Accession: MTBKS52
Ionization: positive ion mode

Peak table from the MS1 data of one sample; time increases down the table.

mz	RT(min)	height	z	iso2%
186.986	16.36	1.4e1	-	-
497.492	16.36	1.0e1	-	-
602.563	16.37	3.7e1	-	-
584.604	16.37	2.6e1	-	-
527.538	16.37	1.9e1	-	-
714.692	16.37	1.8e1	-	-
551.538	16.37	1.8e1	-	-
433.237	16.37	1.3e1	-	-
422.358	16.37	1.2e1	-	-
724.667	16.37	1.0e1	-	-
548.511	16.38	4.1e1	-	-
595.608	16.38	3.6e1	-	-
520.481	16.38	2.4e1	-	-
680.696	16.38	2.4e1	-	-
535.504	16.38	1.8e1	-	-
541.547	16.38	1.8e1	-	-
518.460	16.38	1.7e1	-	-
506.463	16.38	1.6e1	-	-
720.737	16.38	1.5e1	-	-
625.636	16.39	2.2e1	-	-
223.994	16.39	2.0e1	-	-
397.293	16.39	1.9e1	-	-
615.551	16.39	1.6e1	-	-
385.308	16.39	1.4e1	-	-
441.301	16.40	4.6e1	-	-
631.590	16.40	1.5e1	-	-
492.463	16.40	1.4e1	-	-
557.469	16.40	1.1e1	-	-
157.090	16.40	1.0e1	-	-
582.598	16.41	4.9e1	-	-
103.957	16.41	2.9e1	-	-
471.327	16.41	2.2e1	-	-
111.519	16.41	1.7e1	-	-
182.976	16.41	2.9e1	-	-
565.548	16.41	2.7e1	-	-
673.647	16.41	1.8e1	-	-
525.524	16.41	1.8e1	-	-
656.604	16.42	2.3e1	-	-
663.662	16.42	2.2e1	-	-
430.911	16.42	1.9e1	-	-
603.554	16.42	1.8e1	-	-
102.089	16.42	1.6e1	-	-
701.667	16.42	1.3e1	-	-
510.392	16.42	9.4e0	-	-
215.123	16.43	2.9e1	-	-
642.598	16.43	2.5e1	-	-
688.673	16.43	2.4e1	-	-
577.559	16.43	2.1e1	-	-
645.617	16.43	1.8e1	-	-
679.708	16.43	1.6e1	-	-
511.508	16.43	1.6e1	-	-
667.699	16.43	1.1e1	-	-
660.644	16.44	4.3e1	-	-
607.595	16.44	3.1e1	-	-
567.561	16.44	3.0e1	-	-
362.929	16.44	1.6e1	-	-
186.981	16.44	1.2e1	-	-
927.228	16.44	1.1e1	-	-
550.530	16.45	4.0e1	-	-
632.607	16.45	4.0e1	-	-
158.964	16.45	3.4e1	-	-
526.536	16.45	3.0e1	-	-
631.614	16.45	1.6e1	-	-
147.936	16.45	1.2e1	-	-
540.545	16.46	3.8e1	-	-
621.440	16.46	2.4e1	-	-
570.594	16.46	2.2e1	-	-
338.343	16.46	1.7e1	-	-
257.137	16.46	1.2e1	-	-
470.474	16.46	1.0e1	-	-
581.586	16.46	2.9e1	-	-
143.960	16.46	2.8e1	-	-
184.990	16.46	2.7e1	-	-
537.513	16.46	2.6e1	-	-
603.571	16.46	2.1e1	-	-
640.681	16.46	1.6e1	-	-
622.631	16.47	4.7e1	-	-
678.689	16.47	2.7e1	-	-
605.589	16.47	2.6e1	-	-
690.688	16.47	2.4e1	1	-
666.691	16.47	2.2e1	-	-
601.564	16.47	1.5e1	-	-
507.472	16.47	1.3e1	-	-
501.353	16.47	1.1e1	-	-
441.315	16.48	4.0e1	-	-
510.496	16.48	2.9e1	-	-
672.654	16.48	2.5e1	-	-
635.632	16.48	2.3e1	-	-
197.978	16.48	1.3e1	-	-
584.507	16.48	1.2e1	-	-
638.660	16.49	4.3e1	-	-
273.170	16.49	4.2e1	-	-
560.525	16.49	2.6e1	-	-
686.659	16.49	2.3e1	-	-
537.525	16.49	2.1e1	-	-
680.705	16.49	1.6e1	-	-
397.286	16.50	1.8e1	-	-
698.662	16.50	1.5e1	-	-
544.478	16.50	1.4e1	-	-
243.126	16.50	1.2e1	-	-
522.500	16.51	3.0e1	-	-
430.916	16.51	2.0e1	-	-
584.626	16.51	1.4e1	-	-
651.533	16.51	1.0e1	-	-
596.616	16.52	4.3e1	-	-
616.581	16.52	3.8e1	1	-
534.504	16.52	3.6e1	-	-
498.507	16.52	2.5e1	-	-
1200.782	16.52	1.9e1	-	-
531.476	16.52	1.0e1	-	-
670.629	16.52	2.5e1	-	-
443.329	16.52	2.0e1	-	-
338.348	16.52	2.0e1	-	-
521.485	16.52	1.5e1	-	-
170.097	16.52	1.4e1	-	-
575.408	16.52	1.1e1	-	-
646.633	16.53	4.6e1	1	-
658.628	16.53	3.5e1	-	-
588.550	16.53	3.4e1	-	-
229.146	16.53	3.2e1	-	-
555.572	16.53	2.0e1	-	-
625.660	16.53	1.5e1	-	-
704.709	16.53	1.5e1	-	-
653.691	16.53	1.4e1	-	-
105.958	16.53	1.0e1	-	-
229.140	16.54	3.3e1	-	-
526.524	16.54	2.8e1	-	-
672.640	16.54	2.4e1	-	-
586.527	16.54	2.2e1	-	-
506.470	16.54	1.7e1	-	-
171.152	16.54	1.1e1	-	-
149.931	16.54	1.0e1	-	-
571.486	16.54	9.1e0	-	-
413.269	16.55	4.7e1	-	-
538.533	16.55	4.6e1	-	-
568.588	16.55	4.3e1	-	-
602.568	16.55	3.8e1	-	-
215.128	16.55	3.1e1	-	-
674.662	16.55	3.0e1	-	-
355.288	16.55	2.3e1	-	-
549.520	16.55	1.7e1	-	-
684.628	16.55	1.5e1	-	-
598.626	16.55	1.5e1	-	-
573.512	16.55	1.4e1	-	-
514.538	16.55	1.3e1	-	-
186.150	16.56	2.4e1	-	-
532.479	16.56	1.9e1	-	-
182.194	16.56	1.8e1	-	-
665.662	16.56	1.7e1	-	-
645.623	16.56	1.6e1	-	-
140.994	16.56	1.5e1	-	-
696.634	16.56	1.5e1	-	-
141.960	16.57	4.8e1	-	-
564.547	16.57	4.6e1	-	-
579.571	16.57	2.8e1	-	-
401.939	16.57	2.1e1	-	-
419.319	16.57	2.0e1	-	-
582.600	16.57	3.9e1	-	-
430.912	16.57	2.6e1	-	-
666.696	16.57	2.4e1	-	-
496.499	16.57	2.2e1	-	-
102.126	16.57	2.0e1	-	-
523.498	16.57	1.8e1	-	-
560.514	16.58	2.8e1	-	-
605.602	16.58	2.2e1	-	-
217.101	16.58	2.1e1	-	-
732.736	16.58	1.4e1	-	-
482.470	16.58	1.4e1	-	-
728.706	16.58	1.3e1	-	-
717.708	16.58	1.3e1	-	-
630.604	16.59	2.8e1	-	-
304.973	16.59	2.6e1	-	-
556.585	16.59	2.1e1	-	-
453.788	16.59	1.0e1	-	-
365.886	16.59	1.0e1	-	-
619.602	16.60	3.0e1	-	-
560.522	16.60	2.2e1	-	-
141.001	16.60	1.2e1	-	-
587.539	16.60	1.2e1	-	-
662.653	16.61	3.7e1	-	-
540.550	16.61	2.7e1	1	-
548.516	16.61	2.6e1	-	-
628.577	16.61	2.4e1	-	-
677.679	16.61	2.0e1	-	-
591.573	16.61	1.9e1	-	-
499.504	16.61	1.3e1	-	-
257.131	16.61	1.2e1	-	-
690.698	16.62	2.6e1	-	-
688.674	16.62	2.3e1	-	-
482.461	16.62	1.3e1	-	-
707.721	16.62	1.1e1	-	-
564.553	16.62	4.5e1	1	-
536.525	16.62	4.4e1	-	-
616.588	16.62	3.6e1	-	-
549.507	16.62	2.2e1	-	-
684.643	16.62	1.8e1	-	-
670.647	16.62	1.7e1	-	-
146.983	16.63	3.1e1	-	-
149.932	16.63	1.1e1	-	-
574.532	16.64	3.9e1	-	-
141.963	16.64	3.1e1	-	-
588.552	16.64	3.1e1	-	-
666.682	16.64	2.8e1	-	-
600.556	16.64	2.4e1	-	-
633.607	16.64	2.2e1	-	-
539.531	16.64	2.0e1	-	-
691.697	16.64	1.1e1	-	-
644.613	16.65	3.5e1	-	-
522.504	16.65	3.3e1	-	-
338.345	16.65	1.8e1	-	-
546.499	16.65	1.8e1	-	-
673.656	16.65	1.6e1	-	-
157.087	16.65	1.4e1	-	-
521.487	16.65	1.2e1	-	-
582.585	16.66	3.8e1	-	-
567.580	16.66	2.6e1	-	-
537.528	16.66	2.5e1	-	-
623.637	16.66	2.1e1	-	-
112.087	16.66	1.6e1	-	-
653.696	16.66	1.1e1	-	-
507.472	16.66	1.0e1	-	-
185.120	16.66	1.0e1	-	-
129.989	16.67	4.3e1	-	-
550.536	16.67	4.1e1	-	-
624.196	16.67	3.5e1	-	-
678.686	16.67	2.7e1	-	-
638.223	16.67	2.0e1	-	-
716.723	16.67	1.5e1	-	-
728.714	16.67	1.1e1	-	-
484.495	16.67	1.1e1	-	-
660.643	16.68	3.1e1	-	-
485.369	16.68	2.4e1	-	-
544.484	16.68	1.5e1	-	-
541.561	16.68	1.3e1	-	-
702.684	16.68	1.6e1	-	-
170.097	16.68	1.5e1	-	-
554.434	16.68	1.3e1	-	-
667.549	16.68	9.1e0	-	-
602.578	16.69	3.6e1	-	-
167.035	16.69	3.0e1	-	-
510.501	16.69	2.7e1	-	-
522.496	16.69	2.6e1	-	-
575.412	16.69	1.7e1	-	-
545.477	16.69	1.3e1	-	-
552.547	16.70	3.9e1	-	-
615.145	16.70	2.9e1	-	-
663.664	16.70	2.5e1	-	-
215.132	16.70	2.2e1	-	-
422.342	16.70	1.9e1	-	-
535.501	16.70	1.8e1	-	-
706.729	16.70	1.5e1	-	-
616.139	16.70	1.2e1	-	-
558.509	16.70	1.1e1	-	-
341.267	16.70	1.1e1	-	-
564.543	16.71	4.9e1	-	-
524.516	16.71	3.1e1	-	-
427.306	16.71	2.8e1	-	-
182.189	16.71	2.6e1	-	-
186.150	16.71	1.4e1	-	-
136.024	16.71	1.4e1	-	-
603.577	16.72	1.7e1	-	-
229.144	16.73	3.1e1	-	-
626.209	16.73	2.5e1	-	-
605.577	16.73	2.3e1	-	-
487.366	16.73	1.9e1	-	-
556.588	16.73	1.7e1	-	-
538.540	16.73	4.4e1	-	-
624.207	16.73	3.7e1	-	-
553.555	16.73	2.8e1	-	-
607.595	16.73	2.6e1	-	-
597.604	16.73	2.4e1	-	-
111.020	16.73	2.3e1	-	-
637.644	16.73	2.2e1	-	-
383.279	16.73	2.0e1	-	-
589.547	16.73	1.9e1	-	-
521.480	16.73	1.8e1	-	-
457.319	16.73	1.7e1	-	-
539.523	16.73	1.6e1	-	-
728.725	16.73	1.4e1	-	-
184.985	16.73	9.1e0	-	-
540.555	16.74	3.4e1	-	-
362.930	16.74	2.8e1	-	-
355.281	16.74	1.7e1	-	-
498.907	16.74	1.3e1	-	-
257.136	16.74	1.3e1	-	-
112.019	16.74	1.2e1	-	-
273.169	16.75	4.2e1	-	-
548.517	16.75	3.6e1	-	-
554.569	16.75	3.6e1	-	-
609.608	16.75	2.9e1	-	-
567.559	16.75	2.8e1	-	-
443.325	16.75	2.7e1	-	-
633.612	16.75	2.6e1	-	-
690.691	16.75	2.6e1	-	-
520.485	16.75	2.4e1	-	-
494.470	16.75	2.2e1	-	-
530.850	16.75	1.8e1	-	-
537.905	16.75	1.4e1	-	-
573.515	16.75	1.3e1	-	-
694.721	16.75	1.2e1	-	-
279.166	16.75	1.1e1	-	-
441.304	16.76	3.0e1	-	-
647.626	16.76	2.0e1	-	-
359.236	16.76	1.8e1	-	-
585.505	16.76	1.1e1	-	-
149.931	16.76	1.0e1	-	-
400.313	16.76	1.0e1	-	-
158.966	16.77	4.6e1	-	-
618.591	16.77	4.1e1	-	-
624.640	16.77	3.7e1	-	-
742.698	16.77	1.4e1	-	-
430.918	16.78	3.0e1	-	-
588.559	16.78	2.7e1	-	-
670.629	16.78	2.2e1	-	-
645.621	16.78	1.9e1	-	-
572.517	16.78	1.7e1	-	-
714.698	16.78	1.7e1	-	-
601.551	16.78	1.4e1	-	-
590.563	16.79	3.5e1	1	-
692.702	16.79	2.8e1	-	-
688.667	16.79	2.1e1	-	-
555.572	16.79	1.8e1	-	-
355.287	16.79	1.5e1	-	-
577.544	16.80	2.7e1	-	-
469.927	16.80	2.4e1	-	-
542.560	16.80	1.9e1	-	-
566.901	16.80	1.7e1	-	-
661.489	16.80	1.4e1	-	-
215.128	16.81	3.5e1	-	-
609.629	16.81	2.8e1	-	-
635.633	16.81	2.5e1	-	-
531.391	16.81	1.8e1	-	-
556.587	16.81	1.5e1	-	-
515.353	16.81	1.4e1	-	-
653.672	16.81	1.2e1	-	-
397.289	16.81	1.2e1	-	-
622.632	16.82	3.8e1	-	-
630.592	16.82	3.5e1	-	-
548.528	16.82	3.1e1	-	-
581.583	16.82	3.1e1	-	-
678.684	16.82	3.0e1	-	-
583.607	16.82	2.4e1	-	-
484.487	16.82	1.7e1	-	-
706.727	16.82	1.7e1	-	-
650.660	16.83	4.4e1	-	-
644.611	16.83	3.2e1	-	-
581.595	16.83	3.0e1	-	-
565.558	16.83	2.7e1	-	-
579.578	16.83	2.3e1	-	-
496.499	16.83	2.3e1	-	-
338.344	16.83	2.3e1	-	-
587.525	16.83	2.1e1	-	-
547.513	16.83	1.9e1	-	-
618.602	16.84	4.5e1	-	-
443.336	16.84	2.7e1	-	-
647.637	16.84	2.6e1	-	-
621.443	16.84	2.6e1	-	-
702.706	16.84	2.0e1	-	-
257.138	16.84	1.4e1	-	-
625.203	16.84	1.0e1	-	-
576.550	16.84	4.4e1	-	-
540.555	16.84	3.5e1	-	-
304.978	16.84	2.9e1	-	-
469.932	16.84	2.8e1	-	-
362.934	16.84	2.4e1	-	-
440.945	16.84	2.0e1	-	-
365.892	16.84	1.5e1	-	-
561.507	16.84	1.5e1	-	-
197.977	16.84	1.2e1	-	-
556.593	16.84	1.1e1	-	-
668.693	16.84	1.1e1	-	-
550.533	16.85	4.4e1	1	-
526.530	16.85	2.7e1	-	-
510.504	16.85	2.5e1	-	-
704.697	16.85	1.9e1	-	-
700.667	16.85	1.9e1	-	-
611.626	16.85	1.8e1	-	-
615.566	16.85	1.6e1	-	-
170.097	16.85	1.4e1	-	-
136.023	16.85	1.3e1	-	-
654.685	16.85	9.6e0	-	-
604.588	16.86	4.4e1	-	-
568.585	16.86	4.3e1	-	-
574.532	16.86	2.6e1	-	-
586.535	16.86	2.6e1	-	-
672.649	16.86	2.3e1	-	-
691.688	16.86	2.1e1	-	-
694.708	16.86	2.0e1	-	-
626.664	16.86	1.4e1	-	-
504.446	16.86	1.2e1	-	-
478.434	16.86	1.1e1	-	-
614.579	16.87	2.6e1	-	-
591.562	16.87	2.6e1	-	-
645.620	16.87	1.9e1	-	-
326.881	16.87	1.2e1	-	-
648.644	16.88	4.7e1	-	-
590.570	16.88	4.6e1	-	-
602.572	16.88	3.9e1	-	-
624.627	16.88	3.7e1	-	-
560.516	16.88	2.6e1	-	-
